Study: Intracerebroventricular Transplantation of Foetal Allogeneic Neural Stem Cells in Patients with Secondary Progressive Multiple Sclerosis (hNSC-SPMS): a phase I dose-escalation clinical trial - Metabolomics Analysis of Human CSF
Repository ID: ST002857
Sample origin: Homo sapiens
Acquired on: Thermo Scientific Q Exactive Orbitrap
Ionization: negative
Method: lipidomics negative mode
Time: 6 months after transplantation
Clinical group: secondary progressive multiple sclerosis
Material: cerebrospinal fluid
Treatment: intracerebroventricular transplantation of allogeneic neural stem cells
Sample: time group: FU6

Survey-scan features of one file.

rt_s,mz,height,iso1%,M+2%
62,223.1336,1.4e4,-,-
62,257.2397,1.2e4,-,-
62,239.2014,7.1e3,-,-
63,284.1700,8.4e3,-,-
63,159.1017,7.1e3,-,-
63,244.9975,7.1e3,-,-
64,218.9988,7.2e3,-,-
64,247.1451,9.4e3,-,-
64,183.1384,8.5e3,-,-
64,168.0018,9.1e3,-,-
64,194.9811,8.3e3,-,-
65,522.0834,1.1e4,-,-
65,262.1198,1.0e4,-,-
65,133.0759,1.0e4,-,-
65,184.1166,8.1e3,-,-
65,175.0869,2.7e4,-,-
65,187.0870,1.9e4,-,-
65,182.1179,1.3e4,-,-
65,194.0817,9.1e3,-,-
65,218.1043,8.6e3,-,-
66,153.1023,9.2e4,-,-
66,234.1247,5.6e4,-,-
66,194.9051,3.9e4,-,-
66,147.0553,3.4e4,-,-
66,179.0930,2.9e4,-,-
66,301.1671,1.9e4,-,-
66,140.0818,1.9e4,-,-
66,167.0897,1.4e4,-,-
66,187.1333,9.0e3,-,-
66,143.0452,7.0e4,-,-
66,139.0866,4.1e4,-,-
66,255.1349,3.8e4,-,-
66,171.1018,3.8e4,-,-
66,174.9916,3.7e4,-,-
66,161.0711,3.5e4,-,-
66,231.1344,2.4e4,-,-
66,225.1602,2.2e4,-,-
66,238.1197,1.9e4,-,-
66,160.0970,1.7e4,-,-
66,138.0742,1.4e4,-,-
66,173.1175,1.2e4,-,-
66,158.0351,1.1e4,-,-
67,154.0863,5.7e4,-,-
67,204.0259,2.9e4,-,-
67,201.9038,2.9e4,-,-
67,199.1083,2.3e4,-,-
67,131.0603,2.3e4,-,-
67,224.1287,2.2e4,-,-
67,225.7568,2.0e4,-,-
67,398.9439,1.9e4,-,-
67,301.1442,1.5e4,-,-
67,171.0191,1.5e4,-,-
67,270.2155,1.4e4,-,-
67,258.1358,1.4e4,-,-
67,141.0739,6.5e3,-,-
67,248.1405,6.6e4,-,-
67,221.0486,4.5e4,-,-
67,384.9497,3.0e4,-,-
67,189.1026,2.5e4,-,-
67,168.1134,2.2e4,-,-
67,397.9446,2.1e4,-,-
67,271.2282,1.9e4,-,-
67,304.1672,1.8e4,-,-
67,210.1326,1.8e4,-,-
67,178.0614,1.8e4,-,-
67,299.0511,1.7e4,-,-
67,200.9031,1.6e4,-,-
67,671.0997,1.6e4,-,-
67,268.1669,1.6e4,-,-
67,203.9042,1.5e4,-,-
67,191.1281,1.3e4,-,-
67,160.9345,1.3e4,-,-
67,306.1825,1.3e4,-,-
67,141.0532,1.1e4,-,-
67,150.0662,1.1e5,-,-
67,137.0709,1.1e5,-,-
67,181.0975,7.7e4,-,-
67,321.0622,6.7e4,-,-
67,251.1397,3.2e4,-,-
67,400.9448,2.6e4,-,-
67,242.2207,2.5e4,-,-
67,174.1127,2.3e4,-,-
67,595.1212,2.1e4,-,-
67,170.0926,1.9e4,-,-
67,245.1405,1.8e4,-,-
67,195.0771,1.7e4,-,-
67,185.1287,1.6e4,-,-
67,165.0852,1.4e4,-,-
67,320.1981,1.3e4,-,-
67,372.0659,1.0e4,-,-
68,261.0416,6.5e4,-,-
68,177.1025,3.9e4,-,-
68,216.1138,2.7e4,-,-
68,192.1021,2.2e4,-,-
68,344.0386,2.1e4,-,-
68,239.1638,2.0e4,-,-
68,277.1670,2.0e4,-,-
68,219.0074,1.5e4,-,-
68,447.0820,1.5e4,-,-
68,283.0492,1.4e4,-,-
68,381.9503,1.3e4,-,-
68,151.0602,1.2e4,-,-
68,239.4450,6.8e4,-,-
68,143.0451,6.5e4,-,-
68,238.6716,6.5e4,-,-
68,174.0664,3.4e4,-,-
68,264.1716,2.4e4,-,-
68,159.0554,2.2e4,-,-
68,200.0823,2.1e4,-,-
68,170.0715,1.2e4,-,-
68,224.1402,4.3e4,-,-
68,202.9028,2.9e4,-,-
68,275.1143,2.7e4,-,-
68,159.0140,2.5e4,-,-
68,242.1395,2.3e4,-,-
68,238.8702,2.1e4,-,-
68,254.1509,2.1e4,-,-
68,394.9462,2.0e4,-,-
68,294.1825,1.9e4,-,-
68,174.0011,1.8e4,-,-
68,126.0548,1.7e4,-,-
68,222.3170,1.4e4,-,-
68,746.1369,1.4e4,-,-
68,202.9391,1.1e4,-,-
68,128.0339,1.1e4,-,-
69,222.9360,5.6e4,-,-
69,202.1079,1.8e4,-,-
69,237.1361,1.7e4,-,-
69,241.1194,1.4e4,-,-
69,447.0343,1.4e4,-,-
70,138.0549,3.1e4,-,-
70,219.1133,3.0e4,-,-
70,445.2959,2.1e4,-,-
70,308.1619,1.9e4,-,-
70,238.1558,2.3e4,-,-
70,255.1718,1.8e4,-,-
70,176.0919,1.5e4,-,-
70,182.1008,1.0e4,-,-
70,301.0056,3.3e4,-,-
70,214.1444,2.8e4,-,-
70,188.0095,1.8e4,-,-
70,508.1216,1.5e4,-,-
70,282.1464,1.3e4,-,-
70,169.0860,1.3e4,-,-
70,156.0767,9.6e3,-,-
71,153.0659,4.2e4,-,-
71,233.1292,2.3e4,-,-
71,282.1826,1.5e4,-,-
71,154.1056,1.3e4,-,-
71,522.0831,1.3e4,-,-
71,251.1507,1.1e4,-,-
71,164.0819,9.0e4,-,-
71,197.1290,5.1e4,-,-
71,284.1618,3.1e4,-,-
71,147.0552,2.7e4,-,-
71,250.1195,2.7e4,-,-
71,281.1511,2.0e4,-,-
71,263.1402,1.6e4,-,-
71,671.1001,1.5e4,-,-
71,242.1504,1.4e4,-,-
71,244.1204,1.3e4,-,-
71,524.1352,1.3e4,-,-
71,313.1776,1.3e4,-,-
71,142.0498,1.2e4,-,-
71,165.0772,1.1e4,-,-
71,175.1332,9.8e3,-,-
71,136.0392,8.1e3,-,-
72,223.1222,4.7e4,-,-
72,322.1774,2.3e4,-,-
72,234.8714,1.6e4,-,-
72,257.2385,1.4e4,-,-
72,194.0815,1.3e4,-,-
72,178.0866,1.3e4,-,-
72,230.1300,1.2e4,-,-
72,142.0399,1.1e4,-,-
72,237.0435,1.4e4,-,-
72,215.1402,9.7e3,-,-
72,209.1289,6.8e4,-,-
72,184.0972,3.6e4,-,-
72,127.0501,1.7e4,-,-
72,189.0066,1.5e4,-,-
72,256.8659,1.3e4,-,-
72,204.0777,1.1e4,-,-
72,320.0333,1.1e4,-,-
73,167.0816,6.3e4,-,-
73,238.9899,1.8e4,-,-
73,237.8709,1.8e4,-,-
73,226.1198,1.7e4,-,-
73,206.9057,1.3e4,-,-
73,285.0266,1.6e4,-,-
73,218.0936,1.5e4,-,-
73,746.1383,1.3e4,-,-
73,327.1929,1.3e4,-,-
74,216.1236,2.0e4,-,-
74,206.1178,1.2e4,-,-
74,225.1852,1.2e4,-,-
74,197.1172,1.1e4,-,-
74,172.0970,3.3e4,-,-
74,129.0544,1.3e4,-,-
74,204.1231,1.1e4,-,-
74,249.1606,8.5e3,-,-
74,149.0709,7.9e4,-,-
74,140.0705,7.8e4,-,-
74,186.1128,3.0e4,-,-
74,226.1439,2.7e4,-,-
74,240.1355,1.7e4,-,-
74,288.1815,1.5e4,-,-
74,235.1091,1.4e4,-,-
74,276.1715,1.4e4,-,-
74,351.0162,1.3e4,-,-
74,329.0214,1.3e4,-,-
74,232.1556,9.3e3,-,-
75,248.0794,4.9e4,-,-
75,175.0615,1.5e4,-,-
75,201.0775,1.4e4,-,-
75,134.0599,1.3e4,-,-
75,134.0459,1.2e4,-,-
75,236.8703,1.2e4,-,-
75,182.1008,1.2e4,-,-
75,197.1539,1.2e4,-,-
75,189.9785,1.1e4,-,-
75,373.0626,8.8e3,-,-
75,198.0762,8.4e3,-,-
75,151.0866,5.3e4,-,-
75,267.1715,2.2e4,-,-
75,214.0979,1.8e4,-,-
75,126.9037,1.2e4,-,-
75,287.1617,1.2e4,-,-
75,313.1775,9.8e3,-,-
76,156.1020,1.4e4,-,-
76,286.2030,1.3e4,-,-
76,173.0816,8.9e3,-,-
76,186.1573,7.9e3,-,-
76,163.0867,7.7e4,12,-
76,235.1447,2.7e4,-,-
76,184.1082,1.3e4,-,-
76,200.0925,1.1e4,-,-
76,202.9388,9.7e3,-,-
76,297.1820,9.4e3,-,-
76,137.0708,1.1e5,-,-
76,183.1131,1.0e5,-,-
76,153.1022,9.8e4,-,-
76,164.0819,8.8e4,-,-
76,143.0451,7.7e4,-,-
76,154.0862,6.6e4,-,-
76,169.0974,6.4e4,-,-
76,146.9649,5.9e4,-,-
76,148.0758,4.6e4,-,-
76,212.1036,3.5e4,-,-
76,210.1128,2.5e4,-,-
76,268.1665,1.9e4,-,-
76,145.0759,1.8e4,-,-
76,310.1775,1.6e4,-,-
76,231.1134,1.6e4,-,-
76,341.2080,1.5e4,-,-
76,296.1613,1.5e4,-,-
76,142.0862,1.2e4,-,-
76,226.1078,1.2e4,-,-
76,258.1357,1.1e4,-,-
76,181.0611,1.1e4,-,-
77,154.0499,1.6e4,-,-
77,209.0669,1.4e4,-,-
77,226.1559,1.1e4,-,-
77,187.0091,1.0e5,-,-
77,179.1181,1.5e4,-,-
77,206.9056,1.4e4,-,-
77,159.1015,1.3e4,-,-
77,284.1695,1.1e4,-,-
77,151.0600,1.0e4,-,-
78,148.0756,4.7e4,-,-
78,227.0037,1.5e4,-,-
78,147.0664,1.2e4,-,-
78,257.2390,9.5e3,-,-
78,200.1730,1.8e4,-,-
78,372.0656,1.7e4,-,-
78,240.1358,1.4e4,-,-
78,195.1134,7.6e4,-,-
78,222.9367,5.4e4,-,-
78,211.1447,3.7e4,-,-
78,201.9035,1.7e4,-,-
78,324.1932,1.1e4,-,-
78,128.0705,8.2e3,-,-
79,182.1176,1.4e4,-,-
79,183.1021,1.2e4,-,-
79,151.0052,4.0e4,-,-
79,157.0347,3.4e4,-,-
79,211.1332,1.9e4,-,-
79,375.0422,1.8e4,-,-
79,400.9449,1.7e4,-,-
79,249.1238,1.7e4,-,-
80,143.0450,6.6e4,-,-
80,241.1808,3.6e4,-,-
80,225.7567,2.3e4,-,-
80,436.2059,2.2e4,-,-
80,265.1558,2.1e4,-,-
80,173.1175,1.8e4,-,-
80,146.0812,1.5e4,-,-
80,447.1342,6.1e4,22,-
80,224.6707,2.8e4,-,-
80,227.1398,2.5e4,-,-
80,267.1356,1.7e4,-,-
80,358.0139,1.5e4,-,-
80,384.9500,1.4e4,-,-
80,173.0922,1.3e4,-,-
80,145.0857,9.0e3,-,-
80,175.1333,8.8e3,-,-
80,239.4450,1.0e5,-,-
80,146.9648,6.2e4,-,-
80,250.1560,5.4e4,-,-
80,225.3772,3.8e4,-,-
80,262.1560,3.7e4,-,-
80,270.1463,2.9e4,-,-
80,201.0615,2.6e4,-,-
80,212.1402,2.2e4,-,-
80,191.1181,1.8e4,-,-
80,202.1077,1.8e4,-,-
80,185.0820,1.3e4,-,-
81,150.0661,9.4e4,9,-
81,255.0546,3.3e4,-,-
81,152.0706,3.2e4,-,-
81,219.0075,2.3e4,-,-
81,164.0899,1.2e4,-,-
81,184.1166,1.0e4,-,-
81,158.0351,9.3e3,-,-
81,157.1224,7.5e4,-,-
81,140.0705,7.5e4,-,-
81,223.1197,6.4e4,-,-
81,497.1671,3.4e4,-,-
81,209.0929,2.8e4,-,-
81,241.1558,2.8e4,-,-
81,227.9862,1.9e4,-,-
81,398.9441,1.7e4,-,-
81,213.1240,1.6e4,-,-
81,231.1340,1.5e4,-,-
82,377.0581,6.2e4,-,-
82,223.1328,2.8e4,-,-
82,297.2438,2.8e4,-,-
82,165.1024,2.7e4,-,-
82,154.9461,1.4e4,-,-
82,139.0751,9.5e3,-,-
82,226.9867,8.4e4,-,-
82,143.0451,7.1e4,-,-
82,223.1074,2.3e4,-,-
82,508.1216,1.7e4,-,-
82,282.9945,1.7e4,-,-
82,194.1297,1.4e4,-,-
82,223.3798,1.0e5,-,-
82,149.0709,7.1e4,-,-
82,332.0525,3.4e4,-,-
82,157.0609,2.1e4,-,-
82,365.0314,1.9e4,-,-
82,210.1127,1.7e4,-,-
82,257.2396,1.7e4,-,-
82,170.0926,1.2e4,-,-
83,168.0017,1.8e4,-,-
83,322.1773,1.7e4,-,-
83,288.1814,1.2e4,-,-
83,154.0498,1.1e4,-,-
83,129.0909,9.2e3,-,-
83,194.1177,2.1e4,-,-
83,146.0601,1.3e4,-,-
83,301.1442,1.1e4,-,-
84,154.0862,5.6e4,-,-
84,281.1511,2.2e4,-,-
84,351.0345,2.0e4,-,-
84,144.1018,1.6e4,-,-
84,200.0820,1.3e4,-,-
84,151.0603,1.3e4,-,-
84,134.0459,9.5e3,-,-
84,137.0708,9.4e4,-,-
84,144.0653,2.1e4,-,-
84,134.8933,1.2e4,-,-
84,173.0816,1.1e4,-,-
84,150.0662,8.9e4,-,-
84,253.1553,2.3e4,-,-
84,167.0704,1.3e4,-,-
84,179.1012,1.2e4,-,-
85,286.1663,2.6e4,-,-
85,431.1235,2.4e4,-,-
85,305.0313,2.0e4,-,-
85,126.9999,1.4e4,-,-
85,159.0554,1.4e4,-,-
85,158.9744,1.1e5,-,-
85,167.0189,7.8e4,-,-
85,149.0709,7.7e4,-,-
86,459.2027,8.9e4,-,-
86,269.1510,7.3e4,-,-
86,315.0749,1.1e5,-,-
86,242.0384,7.3e4,-,-
86,202.0287,6.8e4,-,-
86,343.0372,6.7e4,-,-
86,225.7567,3.5e4,-,-
86,355.9985,2.7e4,-,-
86,168.0657,2.5e4,-,-
87,206.9961,1.2e5,-,-
87,261.0419,1.0e5,-,-
87,153.1022,8.3e4,19,-
87,203.0289,5.2e4,-,-
87,227.0036,5.2e4,-,-
87,188.1286,4.6e4,-,-
